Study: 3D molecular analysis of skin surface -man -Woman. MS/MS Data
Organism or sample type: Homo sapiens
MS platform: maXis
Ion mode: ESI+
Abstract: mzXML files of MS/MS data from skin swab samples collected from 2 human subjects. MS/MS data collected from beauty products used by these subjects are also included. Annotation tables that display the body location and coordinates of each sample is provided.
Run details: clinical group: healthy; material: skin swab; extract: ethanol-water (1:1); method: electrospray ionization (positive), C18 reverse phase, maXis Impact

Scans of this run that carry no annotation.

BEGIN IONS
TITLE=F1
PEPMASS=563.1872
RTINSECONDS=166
111.0546 76
157.0934 66
225.0362 76
279.1147 61
295.0934 76
301.0546 66
312.1178 69
320.1214 80
321.1299 73
327.0520 69
327.1708 73
342.9910 73
362.9436 93
363.0687 71
372.0424 66
453.1776 66
479.4327 66
492.0645 100
509.9982 68
514.6694 75
547.1076 61
561.1636 78
END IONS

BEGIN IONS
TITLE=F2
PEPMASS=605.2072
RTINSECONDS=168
128.0420 43
194.9147 64
227.0650 62
227.9776 53
268.1302 64
277.1236 78
293.1379 74
311.0781 66
331.9000 86
382.0822 59
386.9093 72
413.1322 48
417.1343 47
424.2121 78
470.1920 76
499.5271 100
514.0108 45
516.1019 76
526.5073 78
549.1581 55
553.1527 78
603.1903 64
END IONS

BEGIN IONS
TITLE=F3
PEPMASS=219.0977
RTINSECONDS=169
113.0940 28
120.9856 37
128.0218 33
131.0910 24
132.0886 30
146.0720 43
147.0405 36
148.1115 15
155.0598 28
174.0660 34
180.0558 34
181.1282 47
189.0909 39
193.1185 36
217.1041 100
219.1009 74
END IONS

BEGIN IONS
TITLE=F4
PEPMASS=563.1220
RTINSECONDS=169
121.1060 20
132.9753 26
166.0013 26
255.1075 22
299.0588 36
329.0275 47
335.1820 23
339.1212 26
365.0905 25
367.0844 33
383.1410 22
428.9926 29
440.4864 38
442.1880 27
474.0574 40
490.3579 32
493.2045 34
504.3067 20
505.1383 27
534.4507 28
545.1825 32
563.1293 100
END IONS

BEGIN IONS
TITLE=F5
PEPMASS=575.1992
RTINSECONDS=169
119.0496 24
176.9767 18
199.9451 18
247.9368 22
249.9086 24
273.0636 27
283.0754 25
287.0554 20
289.1006 24
299.9164 21
303.0813 28
343.1092 21
356.9857 25
448.9892 18
485.1189 22
487.1154 19
500.1322 18
520.0338 27
526.5129 41
531.1203 25
543.5109 19
575.2057 100
END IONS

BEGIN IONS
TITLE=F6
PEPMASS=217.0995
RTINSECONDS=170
113.9697 100
131.0135 25
141.0694 73
147.0791 68
153.1008 40
159.8291 71
162.0837 25
166.9924 46
174.9914 29
175.0125 22
175.0836 60
186.9188 60
189.0909 79
198.1566 65
201.0920 63
215.1318 79
END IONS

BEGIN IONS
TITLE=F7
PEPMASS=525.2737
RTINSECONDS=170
132.0909 32
137.0612 47
157.0685 34
174.0791 40
181.0538 33
196.9286 39
202.9561 32
212.0459 51
219.1008 100
220.1042 71
257.9666 46
262.9286 33
274.9215 31
295.0731 37
298.9177 37
311.1273 38
326.1495 46
341.1435 49
350.1638 32
420.9801 34
433.0581 37
522.1917 43
END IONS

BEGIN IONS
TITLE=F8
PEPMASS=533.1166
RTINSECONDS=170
177.0191 72
191.9338 94
198.0781 62
242.9359 78
256.9225 98
302.0985 88
318.2617 86
344.9067 86
351.0768 74
441.0420 70
459.6873 100
473.8715 26
500.0031 60
504.9325 82
511.0372 100
517.2690 98
530.0247 90
531.3771 36
533.1174 68
END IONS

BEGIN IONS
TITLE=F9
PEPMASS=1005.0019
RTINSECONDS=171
133.9822 27
288.0592 41
314.1180 24
335.0652 24
420.1432 31
421.0533 22
421.2208 27
479.1668 21
485.0178 21
515.1797 27
590.3263 21
605.5530 39
679.8488 29
746.2478 23
779.9846 20
783.0947 25
831.5091 29
838.6922 24
853.9592 26
943.9879 100
945.9771 25
951.2500 25
END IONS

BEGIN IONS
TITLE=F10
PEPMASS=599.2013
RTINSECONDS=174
110.0731 21
151.0368 19
267.1565 21
284.9835 38
287.6978 19
290.0757 28
299.9299 19
305.1429 21
317.1231 35
321.9184 27
341.1616 23
397.0070 27
420.1594 22
435.0396 40
435.1807 23
471.6512 19
507.1212 22
514.1682 38
522.1229 29
593.1630 20
596.2205 19
599.2076 100
END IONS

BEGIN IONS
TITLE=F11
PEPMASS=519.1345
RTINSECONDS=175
242.0898 55
256.8586 64
281.1233 48
291.0127 50
307.1522 62
310.0504 81
383.9710 60
401.2375 31
428.0901 100
429.1944 74
433.0911 55
434.0857 60
448.2430 90
463.4539 55
472.4904 69
480.9984 57
486.2239 52
490.0493 76
498.5044 47
498.9889 60
509.9489 43
516.0339 64
END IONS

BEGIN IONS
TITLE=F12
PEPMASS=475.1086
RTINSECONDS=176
173.0958 74
174.0266 25
175.0282 53
181.0530 58
231.9520 74
237.0995 46
279.1314 85
307.1487 61
337.2436 43
373.2295 29
387.2107 33
397.0271 25
413.2656 46
415.1246 26
416.4110 35
416.8010 29
440.8622 56
450.5211 46
459.2947 44
464.1611 46
468.7214 65
473.1737 100
END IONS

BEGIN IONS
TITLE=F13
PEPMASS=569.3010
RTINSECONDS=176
187.0712 72
197.0902 70
205.0452 83
213.0991 74
218.9254 72
225.8789 72
226.9839 83
233.0657 78
251.1180 67
307.1627 100
349.0437 69
357.0382 82
371.1026 57
436.8640 74
437.1469 67
477.0782 63
487.2645 57
518.2742 87
522.1005 65
551.0389 63
567.0891 65
567.3498 57
END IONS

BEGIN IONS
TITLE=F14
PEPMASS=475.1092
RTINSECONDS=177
103.0566 65
113.0474 53
178.9573 71
211.9358 56
240.1368 64
245.1370 70
292.9438 58
297.1441 67
303.3034 67
331.0775 62
351.1290 50
351.9275 58
384.0063 71
385.2240 55
399.2350 73
413.6825 52
415.2719 85
415.3073 52
450.9142 82
454.1910 67
473.1137 77
473.2022 100
END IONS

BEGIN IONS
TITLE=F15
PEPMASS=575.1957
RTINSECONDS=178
164.0761 85
181.0479 75
189.0495 83
224.9886 92
280.1632 62
289.0871 70
297.1140 66
305.1536 51
357.8736 64
367.1187 60
408.1195 75
408.9844 62
413.0958 55
425.0733 96
429.1162 34
430.0732 57
486.9660 79
499.5938 100
526.5019 70
531.4093 57
545.2010 68
554.2438 57
END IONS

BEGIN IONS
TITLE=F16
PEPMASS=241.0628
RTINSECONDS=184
110.9748 21
113.9696 24
117.0685 25
123.0474 19
123.1180 19
125.9942 29
131.0066 34
154.0551 26
159.0600 28
170.9736 38
174.9939 25
179.1062 24
181.0511 100
182.0499 50
183.0494 19
189.1317 19
191.2120 17
195.1007 21
223.1146 19
224.1116 21
225.1137 25
226.7410 17
END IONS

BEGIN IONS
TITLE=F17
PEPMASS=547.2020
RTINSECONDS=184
178.9358 69
183.0346 78
192.8832 58
204.1171 63
210.9257 65
256.9573 60
285.1417 100
287.0871 65
321.9291 58
346.2271 66
355.9557 63
385.1689 65
403.9046 69
406.0753 68
419.1483 74
425.1549 82
444.1146 78
455.1071 62
472.0143 60
490.2428 89
517.3047 91
526.9771 71
END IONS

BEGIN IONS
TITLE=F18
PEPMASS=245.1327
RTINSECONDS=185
85.8920 27
99.0457 39
108.0944 31
125.0921 35
141.1615 30
153.0908 17
171.0997 100
172.1049 32
181.8331 20
182.8328 34
184.0592 38
189.2193 37
197.1184 14
205.0850 30
206.0437 32
227.1272 40
228.1336 40
231.1947 37
237.1208 24
241.1492 23
243.0442 34
243.0877 33
END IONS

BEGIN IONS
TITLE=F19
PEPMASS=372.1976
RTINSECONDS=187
122.0406 38
133.0646 21
133.1014 100
134.1089 26
134.1411 8
135.0849 28
137.1030 33
149.1035 38
160.0529 20
167.0717 30
191.1426 52
209.1951 14
209.2498 7
213.0206 22
221.0476 22
225.0988 38
242.9760 27
282.1885 29
327.1023 31
347.1684 19
369.3524 23
370.2632 20
END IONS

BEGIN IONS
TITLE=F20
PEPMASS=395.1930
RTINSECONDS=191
151.9554 74
155.8537 61
156.9762 85
167.0644 43
211.0905 70
227.0498 82
233.1173 89
255.2917 80
283.1087 87
296.0309 65
328.6519 59
334.0569 63
337.1850 89
337.2435 61
339.1759 63
353.1155 72
359.2187 80
360.3133 43
376.1803 85
377.1420 61
386.1539 100
393.1898 67
END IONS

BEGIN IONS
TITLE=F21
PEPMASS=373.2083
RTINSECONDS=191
95.0854 47
109.1044 42
119.0864 41
129.0279 43
133.1043 36
134.1089 34
149.1279 38
150.0626 45
151.1127 50
159.0751 33
165.0870 35
173.0958 38
193.1585 100
193.1930 35
194.1623 37
211.1689 61
211.2409 44
212.1704 36
219.0108 45
261.0409 39
303.0433 35
330.1219 46
END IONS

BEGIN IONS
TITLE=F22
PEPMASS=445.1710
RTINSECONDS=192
131.0545 95
147.9613 64
167.0773 100
176.9343 76
198.8013 31
255.0501 53
285.1617 64
285.9958 95
287.0907 68
348.0776 73
373.9757 32
385.0441 75
385.2316 32
405.1096 49
429.1696 36
429.9698 61
430.4197 39
438.6919 34
443.1298 58
443.1634 76
443.2136 68
443.2555 56
END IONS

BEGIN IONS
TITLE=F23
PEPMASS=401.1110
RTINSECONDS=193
110.0377 63
144.0633 68
202.0498 62
204.0433 76
207.9134 71
211.0921 68
214.9828 87
217.0860 68
222.9989 65
270.1445 65
282.1519 76
297.0693 100
300.1506 71
343.1164 79
347.1797 65
349.1961 73
351.0356 86
353.1455 62
355.0929 94
360.1850 65
380.2286 79
398.1937 67
END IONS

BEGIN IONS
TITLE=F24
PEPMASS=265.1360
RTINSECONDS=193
95.0874 100
97.9713 49
133.0968 70
138.1349 73
157.0211 65
173.0146 57
173.0618 67
175.0361 57
187.0330 67
187.0630 87
190.0663 54
191.0690 52
205.0874 76
207.0649 71
210.1202 44
225.2333 95
226.7831 46
229.1448 52
249.1192 48
249.1297 41
249.1424 60
263.1383 46
END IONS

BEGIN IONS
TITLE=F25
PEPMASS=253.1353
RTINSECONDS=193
100.9942 39
106.0927 52
110.0335 62
119.0691 55
121.0994 48
127.1114 63
158.9220 15
162.9106 65
168.9992 72
177.0852 49
182.9944 21
193.0796 59
194.0043 75
202.9475 52
206.0924 58
208.0971 62
212.0748 100
223.0821 62
239.1570 72
251.1275 63
END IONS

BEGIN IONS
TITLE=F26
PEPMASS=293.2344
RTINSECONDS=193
108.0180 28
114.0929 27
120.0854 22
142.1238 89
143.1309 22
160.1333 100
174.0449 25
186.8344 16
188.0441 14
221.1808 35
234.9562 19
235.0691 38
251.0437 26
268.1594 34
269.0368 19
273.2247 18
274.2585 25
277.1831 29
277.2144 25
278.1813 21
290.7338 20
291.2314 29
END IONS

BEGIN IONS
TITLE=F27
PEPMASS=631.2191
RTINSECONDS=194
135.0069 34
140.0665 36
158.0701 27
162.9614 29
240.1674 40
267.1110 35
269.1379 30
270.0659 37
273.9817 42
283.0879 36
299.0930 35
315.1133 32
317.1763 56
395.2048 33
400.4922 43
479.1319 29
480.0558 46
504.1498 29
513.8930 32
537.2419 35
585.1685 29
631.2281 100
END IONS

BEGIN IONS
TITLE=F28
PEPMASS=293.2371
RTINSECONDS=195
102.0950 14
112.9563 12
116.1061 12
154.1564 15
160.1340 100
162.0987 8
184.0160 13
189.0004 16
192.0412 12
198.9247 16
203.0409 14
209.9453 17
212.9857 12
218.1015 14
247.2413 11
267.0068 15
273.2213 26
274.2188 16
275.2253 10
291.1172 28
291.1511 8
END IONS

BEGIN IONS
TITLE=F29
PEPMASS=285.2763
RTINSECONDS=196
97.0299 55
117.0946 100
123.1202 100
128.1072 70
135.1109 21
159.1327 52
191.1789 66
223.0908 52
232.0731 34
237.2341 68
242.1329 29
247.2037 63
269.0431 61
269.1737 63
283.0684 46
283.1521 82
END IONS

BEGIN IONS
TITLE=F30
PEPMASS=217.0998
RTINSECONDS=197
174.9962 68
177.0056 55
177.1049 100
215.1257 85
END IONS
